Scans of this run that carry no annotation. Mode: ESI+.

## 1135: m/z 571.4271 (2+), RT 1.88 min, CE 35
high: 133.0853; 173.4634; 177.1113; 199.1245; 221.1375; 428.2612 | mid: 243.1506; 563.4159; 635.3805; 860.6628

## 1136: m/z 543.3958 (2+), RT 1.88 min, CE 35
high: 105.0693; 133.0852; 177.1111 | mid: 147.3612; 147.3716; 173.4613; 221.1378; 640.2344; 964.5781; 965.5866

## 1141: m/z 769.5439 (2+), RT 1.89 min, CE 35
high: 133.0853; 177.1114; 221.1377; 769.5436 | mid: 199.1245; 265.1638; 341.3407; 385.3667; 761.5330; 916.5649

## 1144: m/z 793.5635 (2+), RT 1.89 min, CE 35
high: 793.5612 | mid: 133.0852; 134.0887; 173.4574; 173.4668; 177.1119; 243.1507; 604.8538; 886.2482; 1278.0778

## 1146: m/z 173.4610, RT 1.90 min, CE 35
high: 57.0695; 58.2400; 62.3200; 68.2184; 80.5067; 82.9341; 91.4874; 112.1812; 165.6286; 173.4587

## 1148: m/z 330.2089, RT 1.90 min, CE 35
high: 78.9821; 98.9837; 100.9084; 109.9783; 165.1162; 195.1375; 223.7776; 264.1890

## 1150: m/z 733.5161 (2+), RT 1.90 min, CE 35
high: 133.0852; 177.1112; 221.1374 | mid: 131.0695; 173.4577; 313.3090; 357.3351; 725.0050; 725.5028; 1184.8429

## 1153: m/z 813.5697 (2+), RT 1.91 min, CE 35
high: 173.4555; 173.4650; 177.1114; 199.1246; 221.1375; 309.1894; 341.3407; 805.5540; 813.5697 | mid: 1092.6672

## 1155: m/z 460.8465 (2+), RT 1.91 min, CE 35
high: 133.0852; 177.1113; 364.3131 | mid: 147.3521; 147.3619; 147.3814; 173.4572; 173.4647; 753.3124; 902.7540

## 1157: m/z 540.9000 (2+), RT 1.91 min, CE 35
high: 133.0852; 177.1114 | mid: 117.0906; 173.4577; 173.4663; 221.1377; 327.2014; 523.4229; 635.3828; 679.4089

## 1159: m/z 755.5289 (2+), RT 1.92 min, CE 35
high: 133.0853; 177.1114; 221.1376; 755.5287 | mid: 173.4603; 199.1244; 313.3091; 357.3357; 747.0162; 747.5180

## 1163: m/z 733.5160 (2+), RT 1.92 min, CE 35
high: 133.0853; 173.4617; 177.1115; 221.1375 | mid: 134.0887; 313.3091; 726.0071; 726.5072; 735.0189; 1186.8488

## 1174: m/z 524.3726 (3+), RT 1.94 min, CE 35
high: 133.0853; 177.1114; 221.1375 | mid: 173.4613; 199.1245; 243.1501; 265.1635; 313.3100; 507.4231; 591.3579

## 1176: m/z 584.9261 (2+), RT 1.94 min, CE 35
high: 133.0853; 173.4630; 177.1114; 221.1380 | mid: 117.0905; 199.1245; 243.1506; 353.2174; 454.2234; 1124.8281

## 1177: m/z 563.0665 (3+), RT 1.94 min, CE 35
high: 173.4555; 173.4651; 177.1113; 199.1249; 221.1376; 547.3306 | mid: 221.6387; 265.1628; 428.2609; 555.9071

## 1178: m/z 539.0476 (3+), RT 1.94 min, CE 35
high: 173.4595; 177.1113; 199.1245; 221.1376 | mid: 155.0980; 243.1515; 357.3354; 635.3876; 740.4575; 916.5688

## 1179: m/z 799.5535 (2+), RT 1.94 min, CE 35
high: 133.0852; 173.4598; 177.1114; 221.1372; 799.5547 | mid: 265.1631; 313.3087; 357.3367; 791.0341; 1229.8730

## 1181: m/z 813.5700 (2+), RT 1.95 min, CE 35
high: 173.4621; 177.1114; 221.1375; 806.0583; 806.5604; 815.0750 | mid: 147.3616; 397.2426; 1138.7045; 1258.8956

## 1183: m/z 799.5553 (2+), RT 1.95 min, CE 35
high: 133.0853; 173.4577; 177.1114 | mid: 134.0887; 173.4668; 221.1373; 313.3093; 357.3346; 791.5449; 792.0446

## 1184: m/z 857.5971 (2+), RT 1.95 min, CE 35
high: 173.4588; 177.1113; 849.5828; 850.0862 | mid: 221.1376; 229.6504; 341.3401; 353.2165; 385.3681; 859.1001

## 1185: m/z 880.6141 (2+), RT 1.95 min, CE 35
high: 173.4614; 177.1113; 221.1377; 880.6196 | mid: 341.3407; 355.7908; 805.8165; 863.6199; 872.0971; 1478.0339

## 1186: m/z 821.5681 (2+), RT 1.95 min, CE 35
high: 173.4560; 173.4657; 177.1114; 221.1367; 313.3088; 353.2156; 813.5500 | mid: 199.1243; 823.0689; 1181.7251

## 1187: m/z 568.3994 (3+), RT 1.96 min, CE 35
high: 177.1114; 199.1245; 221.1375 | mid: 173.4636; 243.1506; 265.1638; 309.1900; 313.3082; 551.4485; 920.6862

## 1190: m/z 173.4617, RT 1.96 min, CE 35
high: 50.7330; 50.8995; 52.9594; 53.7576; 55.5783; 63.8898; 89.8298; 112.6104; 168.7351; 173.4583

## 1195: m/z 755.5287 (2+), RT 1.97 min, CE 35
high: 133.0852; 177.1114; 221.1377; 313.3090; 755.5292 | mid: 173.4565; 173.4651; 747.5181; 1092.6664; 1229.8599

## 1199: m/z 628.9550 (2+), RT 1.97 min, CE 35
high: 133.0852; 177.1113; 221.1376 | mid: 117.0904; 147.3611; 173.4581; 243.1504; 309.1896; 385.3677; 1212.8678

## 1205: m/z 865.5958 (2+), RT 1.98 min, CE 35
high: 177.1113; 221.1376; 865.6083 | mid: 147.3571; 147.3668; 173.4618; 357.3354; 819.5432; 1268.7689; 1272.8966

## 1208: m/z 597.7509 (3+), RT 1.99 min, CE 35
high: 173.4593; 177.1114; 221.1377 | mid: 199.1239; 229.6511; 265.1635; 308.4462; 357.3344; 822.0711; 916.5693

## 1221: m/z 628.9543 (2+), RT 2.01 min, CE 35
high: 133.0852; 173.4620; 177.1110; 1212.8657 | mid: 117.0904; 196.6429; 221.1374; 243.1510; 255.3815; 1154.6815

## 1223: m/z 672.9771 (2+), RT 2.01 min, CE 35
high: 133.0853; 177.1113; 221.1377 | mid: 131.0693; 173.4624; 243.1506; 341.3406; 385.3675; 1168.8408; 1300.9194

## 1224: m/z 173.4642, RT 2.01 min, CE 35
high: 61.9970; 115.9698; 127.8379; 167.8861

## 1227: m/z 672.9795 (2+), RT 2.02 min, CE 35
high: 133.0852; 173.4567; 173.4663; 177.1113; 1300.9236 | mid: 199.1245; 221.1375; 243.1501; 265.1637; 353.2164

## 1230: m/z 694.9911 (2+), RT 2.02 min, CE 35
high: 133.0852; 173.4585; 177.1111; 221.1377; 1344.9502 | mid: 297.3132; 341.3406; 353.2154; 385.3640; 872.5408

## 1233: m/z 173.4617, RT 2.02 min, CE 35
high: 173.4624 | mid: 55.8033; 66.9078; 67.2530; 88.2002; 112.9945; 171.8233

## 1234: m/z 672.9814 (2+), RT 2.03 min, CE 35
high: 133.0851; 173.4581; 177.1112; 1301.9302 | mid: 133.0906; 173.4673; 221.1374; 225.7640; 283.2625; 1052.6001

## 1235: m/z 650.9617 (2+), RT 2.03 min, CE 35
high: 133.0851; 173.4606 | mid: 177.1113; 199.1246; 221.1375; 283.2619; 635.3844; 899.1527; 1045.7853; 1267.6217

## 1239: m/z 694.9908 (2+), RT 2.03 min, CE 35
high: 133.0853; 177.1113; 1344.9509 | mid: 173.4560; 173.4656; 199.1241; 221.1377; 309.1906; 341.3400; 828.5136

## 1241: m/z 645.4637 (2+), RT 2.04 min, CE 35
high: 133.0852; 134.0885; 173.4586; 177.1112; 647.4692; 877.4890; 921.5182; 1101.7467 | mid: 833.4642; 1057.7163

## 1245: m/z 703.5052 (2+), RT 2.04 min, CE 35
high: 133.0852; 173.4571; 177.1113 | mid: 173.4665; 221.1372; 341.3405; 485.2584; 845.7132; 1071.9529; 1249.3488

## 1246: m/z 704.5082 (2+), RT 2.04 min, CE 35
high: 133.0854; 177.1114; 221.1375; 704.5074 | mid: 134.0887; 178.1148; 695.9944; 696.4962; 1082.7971; 1126.8235

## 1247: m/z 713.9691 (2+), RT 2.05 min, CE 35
high: 133.0852; 173.4569; 173.4665; 177.1112; 981.5174; 1101.7227; 1145.7502; 1189.7809 | mid: 221.1374; 893.4653

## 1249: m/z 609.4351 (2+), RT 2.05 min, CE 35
high: 133.0853; 173.4565; 173.4661; 177.1113; 221.1374 | mid: 117.0904; 229.6508; 329.3025; 1096.6605; 1124.6954

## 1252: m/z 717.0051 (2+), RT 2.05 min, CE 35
high: 133.0852; 173.4586; 177.1112; 221.1373 | mid: 173.4679; 175.0955; 243.1505; 341.3418; 385.3679; 1388.9680

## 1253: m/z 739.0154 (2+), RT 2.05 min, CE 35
high: 133.0852; 173.4628; 177.1114; 221.1375 | mid: 309.1900; 341.3404; 385.3665; 1432.9999; 1437.9622; 1438.9489

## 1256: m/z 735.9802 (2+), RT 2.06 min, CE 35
high: 133.0851; 147.3565; 177.1114; 735.9849; 893.4692; 937.4956; 981.5163; 1025.5405; 1113.6040; 1189.7791

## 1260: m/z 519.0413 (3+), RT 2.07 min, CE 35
high: 133.0853; 177.1115; 221.1377 | mid: 173.4645; 199.1245; 243.1507; 265.1634; 341.3412; 547.3325; 591.3605

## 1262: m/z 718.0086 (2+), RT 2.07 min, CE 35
high: 133.0851; 177.1112; 221.1375; 1388.9698; 1389.9738 | mid: 131.0696; 147.3611; 173.4631; 265.1639; 341.3412

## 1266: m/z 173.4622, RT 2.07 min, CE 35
high: 173.4628 | mid: 56.2079; 57.3128; 58.3822; 58.6552; 65.6413; 67.0595; 93.3907; 100.6908; 102.9987

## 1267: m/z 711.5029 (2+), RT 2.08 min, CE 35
high: 133.0852; 173.4645; 177.1114; 713.5098 | mid: 134.0885; 173.4552; 965.5462; 1101.7377; 1145.7665; 1189.7939

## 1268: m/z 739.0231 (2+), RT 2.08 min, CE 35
high: 133.0852; 173.4600; 177.1114; 221.1376 | mid: 147.3508; 147.3614; 147.3702; 199.1243; 353.2157; 1135.4396

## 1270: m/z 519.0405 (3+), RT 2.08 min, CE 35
high: 133.0852; 173.4645; 177.1114 | mid: 134.0887; 173.4549; 177.1033; 178.1151; 221.1374; 243.1503; 503.3065

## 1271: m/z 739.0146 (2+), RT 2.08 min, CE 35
high: 133.0852; 173.4572; 177.1113; 221.1373 | mid: 131.0698; 199.1246; 341.3405; 385.3670; 1001.0531; 1432.9868

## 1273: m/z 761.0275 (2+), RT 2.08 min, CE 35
high: 133.0852; 173.4601; 177.1113 | mid: 134.0885; 221.1375; 265.1632; 801.1456; 1388.5641; 1474.3724; 1477.0309

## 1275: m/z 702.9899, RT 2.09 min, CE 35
high: 87.0440; 89.0598; 133.0863; 177.1126 | mid: 133.8374; 166.8618; 253.8175; 261.8641; 358.1793; 669.9579

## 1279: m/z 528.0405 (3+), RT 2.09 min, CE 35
high: 133.0851; 173.4568; 173.4663; 177.1112; 221.1373 | mid: 199.1242; 215.5809; 265.1635; 733.5906; 859.2103

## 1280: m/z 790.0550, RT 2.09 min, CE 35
high: 89.0592; 133.0856; 304.3305; 315.2491; 378.3681; 390.4200; 472.7101; 514.3638; 598.5043; 609.1826

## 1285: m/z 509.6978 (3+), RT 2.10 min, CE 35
high: 133.0852; 177.1113 | mid: 134.0886; 155.0984; 173.4562; 173.4659; 199.1243; 221.1375; 221.6393; 313.3086

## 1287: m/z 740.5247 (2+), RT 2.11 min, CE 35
high: 133.0852; 147.3582; 173.4607 | mid: 147.3394; 147.3490; 147.3679; 398.4617; 1169.9685; 1434.9918; 1473.0010

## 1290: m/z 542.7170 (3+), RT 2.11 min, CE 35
high: 173.4629; 177.1113; 199.1245; 221.1374 | mid: 155.0982; 173.4540; 243.1507; 265.1635; 341.3396; 385.3678

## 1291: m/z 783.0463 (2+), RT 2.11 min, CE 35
high: 133.0853; 173.4550; 173.4642; 177.1114; 221.1374; 1527.0032 | mid: 910.5832; 1489.4384; 1521.0579; 1542.9912

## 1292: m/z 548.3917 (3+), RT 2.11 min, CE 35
high: 173.4624; 177.1113; 178.1145; 221.1375 | mid: 177.6129; 199.1243; 221.6392; 243.1502; 341.3404; 385.3665

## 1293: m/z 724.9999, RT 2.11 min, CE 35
high: 87.0443; 89.0599; 133.0863 | mid: 85.1012; 117.0909; 131.0705; 143.8853; 177.1127; 221.1383; 365.9051

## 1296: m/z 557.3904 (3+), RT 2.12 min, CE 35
high: 177.1113; 221.1373; 992.5944 | mid: 265.1635; 269.1523; 353.2161; 548.8977; 635.3829; 696.4370; 723.4311

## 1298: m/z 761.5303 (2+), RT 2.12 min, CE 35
high: 133.0853; 173.4591; 177.1113; 1477.0275 | mid: 341.3416; 477.5234; 784.7737; 1410.8827; 1498.9688; 1499.9849

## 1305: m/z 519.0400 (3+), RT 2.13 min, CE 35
high: 133.0853; 177.1114; 221.1374 | mid: 173.4646; 199.1244; 229.6505; 243.1505; 309.1904; 341.3404; 591.3574

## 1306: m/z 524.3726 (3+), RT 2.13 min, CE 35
high: 133.0853; 177.1113 | mid: 134.0886; 178.1147; 199.1244; 199.6260; 221.1375; 221.6393; 265.1635; 283.1740

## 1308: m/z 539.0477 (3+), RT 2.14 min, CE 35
high: 134.0887; 177.1115; 199.1246; 221.1376 | mid: 178.1149; 199.6264; 221.6391; 222.1407; 243.1506; 313.3095

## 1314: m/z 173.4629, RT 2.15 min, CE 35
high: 67.9789; 95.9386; 101.0785; 125.0505; 150.1371; 158.1229

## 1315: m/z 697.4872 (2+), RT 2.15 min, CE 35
high: 133.0853; 173.4638; 177.1114; 221.1374 | mid: 251.6640; 285.2771; 633.4688; 1025.7319; 1126.6469; 1249.2695

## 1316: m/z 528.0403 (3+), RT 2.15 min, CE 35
high: 133.0853; 173.4581; 177.1115 | mid: 173.4673; 189.5720; 316.5725; 455.9409; 458.1947; 464.5955; 594.5634

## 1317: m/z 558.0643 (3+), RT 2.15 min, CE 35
high: 173.4632; 177.1115; 221.1368 | mid: 155.0987; 243.1518; 343.0981; 429.9166; 437.8394; 541.0021; 1056.8324

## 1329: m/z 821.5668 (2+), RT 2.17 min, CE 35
high: 173.4564; 173.4673; 173.4716; 747.1588; 918.5840; 1348.6282 | mid: 204.3411; 289.6404; 407.6641; 639.2121

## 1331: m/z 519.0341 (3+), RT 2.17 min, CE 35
high: 133.0852; 173.4573; 173.4667; 177.1113 | mid: 199.1248; 221.1376; 457.3647; 502.8150; 702.3871; 1154.7015

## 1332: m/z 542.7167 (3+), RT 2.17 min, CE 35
high: 147.3418; 147.3518; 147.3614; 147.3714; 173.4582; 173.4654; 177.1113; 239.1478; 1006.1719; 1007.7156

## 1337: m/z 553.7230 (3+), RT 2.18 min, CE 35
high: 177.1113; 199.1243; 221.1374 | mid: 155.0983; 178.1146; 221.6391; 222.1406; 243.1502; 313.3088; 353.2161

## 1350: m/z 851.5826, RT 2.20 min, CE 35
high: 89.0592; 132.8303; 133.0854; 133.8955; 180.0829; 191.9652; 332.7250; 405.1901; 527.8824; 804.2863

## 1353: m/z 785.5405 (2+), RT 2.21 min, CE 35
high: 133.0853; 173.4597 | mid: 153.4291; 177.1114; 221.1386; 285.2782; 371.5090; 538.0231; 539.0802; 785.5402

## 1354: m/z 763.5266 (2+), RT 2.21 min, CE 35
high: 133.0854; 173.4630; 177.1116 | mid: 226.6287; 329.3034; 755.0161; 763.5289; 985.3050; 989.9175; 1220.9515

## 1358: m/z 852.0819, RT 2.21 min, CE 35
high: 147.9818; 156.1499; 160.8455; 236.1445; 414.0608; 504.7855; 601.8803; 686.3543; 691.6462; 818.1909

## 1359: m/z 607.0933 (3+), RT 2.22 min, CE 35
high: 173.4609; 177.1114 | mid: 199.1241; 221.1372; 243.1502; 265.1635; 439.0130; 541.4114; 662.0594; 1058.6310

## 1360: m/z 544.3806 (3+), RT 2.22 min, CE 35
high: 173.4615; 177.1115 | mid: 199.1243; 207.6380; 294.7072; 354.7878; 501.0052; 683.5496; 730.9152; 1106.5144

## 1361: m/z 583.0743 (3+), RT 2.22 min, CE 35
high: 173.4649; 177.1113; 221.1374 | mid: 173.4554; 178.1146; 199.1242; 199.6261; 243.1502; 313.3092; 353.2170

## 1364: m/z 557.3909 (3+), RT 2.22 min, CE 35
high: 173.4574; 173.4669; 177.1115; 428.2605 | mid: 221.1375; 456.7746; 547.3275; 548.8987; 876.6667; 1107.0063

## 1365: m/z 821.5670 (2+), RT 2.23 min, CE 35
high: 173.4594 | mid: 173.4739; 177.1113; 221.1375; 240.2976; 325.2093; 374.9856; 505.2011; 648.1372; 723.9863

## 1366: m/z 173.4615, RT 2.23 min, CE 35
high: 173.4609 | mid: 59.6057; 60.1833; 62.4591; 66.2399; 114.3038; 119.2170; 143.0569; 149.8519; 167.8782

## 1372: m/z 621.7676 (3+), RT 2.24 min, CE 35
high: 173.4576; 173.4669; 177.1113; 221.1378; 502.8127; 614.9400; 623.4606 | mid: 178.1150; 199.6261; 784.4886

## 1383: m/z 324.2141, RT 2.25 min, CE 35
high: 62.9205; 103.1111; 112.9758; 298.8407; 324.2130

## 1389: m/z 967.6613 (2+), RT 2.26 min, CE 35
high: 173.4605; 177.1112; 967.6591 | mid: 221.1373; 309.1894; 341.3396; 959.1434; 1312.7976; 1388.9636; 1653.1196

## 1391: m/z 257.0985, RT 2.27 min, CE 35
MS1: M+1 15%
high: 257.0987 | mid: 60.0805; 144.0805 | low: 146.9655; 152.8692; 165.0721

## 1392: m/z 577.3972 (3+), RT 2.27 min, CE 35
high: 147.3420; 147.3520; 147.3608; 147.3697; 173.4628; 177.1114; 350.5627; 397.3022; 410.7163; 1638.2349

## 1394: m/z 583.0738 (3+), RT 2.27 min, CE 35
high: 177.1113; 199.1243; 221.1375; 357.3354 | mid: 243.1503; 309.1894; 313.3095; 341.7757; 784.4865; 964.7037

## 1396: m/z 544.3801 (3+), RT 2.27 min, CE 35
high: 173.4623 | mid: 177.1117; 221.0350; 241.6710; 320.4999; 527.6624; 1046.5120; 1153.4670; 1191.5757; 1474.2966

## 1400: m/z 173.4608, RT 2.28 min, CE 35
high: 173.4642 | mid: 51.6633; 54.3630; 74.6573; 77.9918; 99.2685; 137.9370

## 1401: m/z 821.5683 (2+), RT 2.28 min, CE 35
high: 173.4568; 173.4648; 177.1111; 199.1245; 221.1372; 268.0327; 336.9630; 372.4234; 474.2263; 814.0524

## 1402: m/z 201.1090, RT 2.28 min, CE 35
high: 141.0652; 201.1089 | mid: 73.9801; 106.9003; 186.0582

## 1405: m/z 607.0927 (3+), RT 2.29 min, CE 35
high: 173.4558; 173.4648; 177.1116; 250.7234; 308.3246; 676.3362; 679.4091; 810.0268; 1043.8698; 1670.9110

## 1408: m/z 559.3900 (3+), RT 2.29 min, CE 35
high: 173.4632 | mid: 173.4539; 173.7001; 177.1116; 221.1375; 245.4069; 892.6562; 1513.4471

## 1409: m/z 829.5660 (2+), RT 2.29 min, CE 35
high: 147.3374; 147.3560; 147.3645; 147.3743; 173.4626; 177.1112; 438.9094; 464.8733; 829.5622; 864.1697

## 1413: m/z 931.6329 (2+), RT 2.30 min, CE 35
high: 177.1113; 931.6306 | mid: 199.1242; 221.1373; 265.1636; 309.1894; 313.3087; 357.3347; 923.1149; 1448.9957

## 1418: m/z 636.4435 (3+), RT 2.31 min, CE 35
high: 173.4566; 177.1114; 199.1244; 221.1374; 341.3410; 637.9669 | mid: 173.4662; 221.6391; 265.1640; 628.9524

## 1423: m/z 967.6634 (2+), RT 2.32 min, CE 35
high: 177.1112; 221.1372; 341.3406; 959.6493; 967.6597 | mid: 173.4616; 175.0954; 309.1894; 385.3664; 959.1462

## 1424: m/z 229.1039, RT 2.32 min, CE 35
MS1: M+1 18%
high: 107.0850; 229.1037 | mid: 70.0647; 98.0594; 112.0750; 123.1163; 183.0894; 211.2359; 224.7529; 224.7688

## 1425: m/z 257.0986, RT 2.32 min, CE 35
high: 62.8983; 162.0402; 177.0772; 257.0982

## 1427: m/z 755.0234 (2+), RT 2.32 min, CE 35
high: 133.0852; 147.3583; 173.4583; 177.1116; 669.7729; 755.0189 | mid: 147.3663; 147.3751; 427.2129; 785.8575

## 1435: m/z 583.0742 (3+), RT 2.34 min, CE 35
high: 173.4566; 173.4662; 177.1115 | mid: 158.7668; 166.6647; 188.5143; 282.7323; 427.0209; 706.3255; 732.1271

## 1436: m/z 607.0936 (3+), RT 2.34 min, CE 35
high: 173.4577; 173.4670 | mid: 162.6152; 177.1114; 221.1383; 305.4333; 371.4921; 566.1234; 696.6711; 1605.2019

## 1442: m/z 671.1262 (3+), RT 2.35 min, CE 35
high: 173.4591; 177.1112; 199.1243; 221.1376 | mid: 175.0958; 265.1636; 283.1737; 341.7759; 357.3349; 828.5155

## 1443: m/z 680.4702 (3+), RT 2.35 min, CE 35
high: 173.4561; 173.4658; 177.1113; 221.1369 | mid: 199.1256; 552.3300; 561.9872; 776.4902; 891.7821; 978.4794

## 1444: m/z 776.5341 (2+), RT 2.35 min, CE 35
high: 133.0852; 173.4547; 173.4643; 776.5361 | mid: 177.1113; 221.1372; 355.0698; 359.0267; 533.1450; 883.4390

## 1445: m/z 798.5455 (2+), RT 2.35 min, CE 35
high: 133.0853; 147.3546; 147.3728; 173.4590; 798.5479 | mid: 147.3361; 147.3639; 177.1115; 258.1527; 1324.3849

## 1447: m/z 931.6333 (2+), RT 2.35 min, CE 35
high: 173.4581; 177.1111; 931.6302 | mid: 173.4674; 221.1372; 313.3087; 357.3356; 923.1153; 1404.9719; 1493.0160

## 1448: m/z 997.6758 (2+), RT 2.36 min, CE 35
high: 173.4645; 997.6862 | mid: 173.4540; 177.1110; 277.0440; 786.3777; 887.8839; 961.4436; 1080.8553; 1150.2728

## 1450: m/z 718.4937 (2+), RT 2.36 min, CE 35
high: 133.0852; 173.4619; 228.6353; 267.4636; 299.2181; 762.4088; 823.4163; 1300.7583; 1313.5223; 1322.6127

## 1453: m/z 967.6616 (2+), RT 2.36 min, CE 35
high: 173.4632; 177.1113; 221.1369; 309.1893; 959.6512; 967.6588 | mid: 524.0256; 780.7357; 1553.3180; 1889.5103

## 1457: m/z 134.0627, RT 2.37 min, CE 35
high: 57.9980; 59.9899; 83.0122; 88.0213; 117.1067; 134.0627

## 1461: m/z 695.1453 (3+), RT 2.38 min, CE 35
high: 173.4632; 177.1113; 221.1378; 679.4079 | mid: 178.1144; 199.6253; 341.3423; 416.0761; 946.6454; 1875.6888

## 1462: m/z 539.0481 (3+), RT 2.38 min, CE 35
high: 173.4620 | mid: 177.1115; 192.1323; 201.7867; 221.1375; 711.0270; 1333.3280; 1430.6486; 1589.7278; 1591.3696

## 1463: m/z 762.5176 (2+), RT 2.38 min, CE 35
high: 147.3358; 147.3547; 147.3643; 147.3824; 173.4590; 388.7270; 527.9066; 762.5229; 1072.5312; 1301.3198

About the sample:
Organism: Homo sapiens
MS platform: Obitrap ID-X Tribrid
Study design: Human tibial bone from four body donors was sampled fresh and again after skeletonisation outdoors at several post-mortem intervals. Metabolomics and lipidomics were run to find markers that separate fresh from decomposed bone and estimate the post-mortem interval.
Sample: time: 790 days post-mortem; decomposition stage: Skeletonised; material: tibial bone; method: HILIC, positive ESI, metabolomics; clinical group: deceased body donor
Study: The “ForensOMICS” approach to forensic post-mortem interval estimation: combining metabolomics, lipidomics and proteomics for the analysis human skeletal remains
